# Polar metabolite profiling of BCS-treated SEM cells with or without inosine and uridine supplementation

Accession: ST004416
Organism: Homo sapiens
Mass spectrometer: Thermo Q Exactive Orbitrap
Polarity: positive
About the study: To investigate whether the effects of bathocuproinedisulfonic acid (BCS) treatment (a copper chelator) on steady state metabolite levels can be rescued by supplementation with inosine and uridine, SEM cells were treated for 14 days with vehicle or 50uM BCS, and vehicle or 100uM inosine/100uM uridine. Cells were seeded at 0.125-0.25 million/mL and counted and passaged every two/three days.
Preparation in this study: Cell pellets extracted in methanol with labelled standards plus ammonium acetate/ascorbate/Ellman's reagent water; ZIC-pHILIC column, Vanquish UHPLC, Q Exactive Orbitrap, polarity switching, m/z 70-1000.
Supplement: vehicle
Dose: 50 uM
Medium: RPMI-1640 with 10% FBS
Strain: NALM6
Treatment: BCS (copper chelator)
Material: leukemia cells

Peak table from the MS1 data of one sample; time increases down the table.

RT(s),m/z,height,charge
256,745.591,1.0e5,-
256,294.115,7.8e4,-
258,270.315,2.2e5,-
258,87.399,1.1e5,-
258,147.080,9.6e4,-
258,232.154,9.3e4,-
259,222.097,9.6e5,-
259,818.928,9.8e4,-
259,137.071,9.6e4,-
259,353.324,7.1e4,-
260,132.097,3.1e5,-
260,136.112,2.2e5,-
260,115.087,1.3e5,-
260,403.119,1.0e5,-
260,90.547,9.7e4,-
260,362.972,7.6e4,-
261,418.008,4.5e5,-
261,315.174,1.5e5,-
261,807.571,1.3e5,-
261,340.348,1.2e5,-
261,123.080,1.0e5,-
261,213.087,9.9e4,-
261,308.097,8.3e4,-
262,258.170,7.6e4,-
263,71.939,1.7e5,-
263,433.330,9.7e4,-
263,186.095,9.2e4,-
263,830.905,8.7e4,-
263,254.107,6.2e4,-
264,89.995,3.6e5,-
264,413.960,3.3e5,-
264,414.979,2.8e5,-
264,530.071,1.2e5,-
264,138.055,1.2e5,-
264,719.540,9.2e4,-
264,251.047,8.8e4,-
266,410.013,1.1e5,-
266,158.117,9.6e4,-
266,350.326,8.9e4,-
266,431.002,8.3e4,-
266,815.695,7.8e4,-
267,413.782,5.4e5,-
267,132.106,2.4e5,-
267,103.039,1.6e5,-
268,255.043,1.1e6,-
268,413.968,6.7e5,-
268,413.776,5.1e5,-
268,544.033,3.2e5,-
268,184.006,1.2e5,-
268,415.230,1.2e5,-
268,492.985,1.2e5,-
268,149.071,1.1e5,-
268,202.180,1.1e5,-
268,741.478,1.0e5,-
268,92.112,8.9e4,-
268,216.087,8.8e4,-
268,290.240,7.7e4,-
268,368.425,7.1e4,-
268,228.232,6.7e4,-
269,283.078,1.6e5,-
269,256.263,9.8e4,-
269,90.217,9.1e4,-
269,247.088,8.6e4,-
269,368.264,8.4e4,-
270,89.997,1.1e6,-
270,103.500,3.4e5,-
270,144.175,1.8e5,-
270,148.097,1.1e5,-
270,142.123,1.0e5,-
270,537.192,9.3e4,-
270,76.076,8.5e4,-
270,707.539,8.3e4,-
270,141.123,8.3e4,-
270,139.050,8.1e4,-
271,430.001,4.2e5,1
271,396.979,3.7e5,1
271,417.997,3.6e5,-
271,413.790,3.5e5,-
271,132.097,3.1e5,-
271,628.883,1.9e5,-
271,415.972,1.7e5,-
271,310.310,1.1e5,-
271,87.399,9.7e4,-
272,414.222,3.7e5,-
272,187.126,1.9e5,-
272,124.039,1.5e5,-
272,90.219,1.1e5,-
272,179.064,8.8e4,-
272,132.091,7.1e4,-
274,142.050,3.1e5,-
274,414.051,2.8e5,-
274,810.006,1.9e5,-
274,71.939,1.5e5,-
274,241.028,1.1e5,-
275,90.108,3.4e5,-
275,395.994,1.8e5,-
275,209.092,1.4e5,-
275,548.504,1.1e5,-
275,545.036,9.2e4,-
276,350.985,2.0e5,-
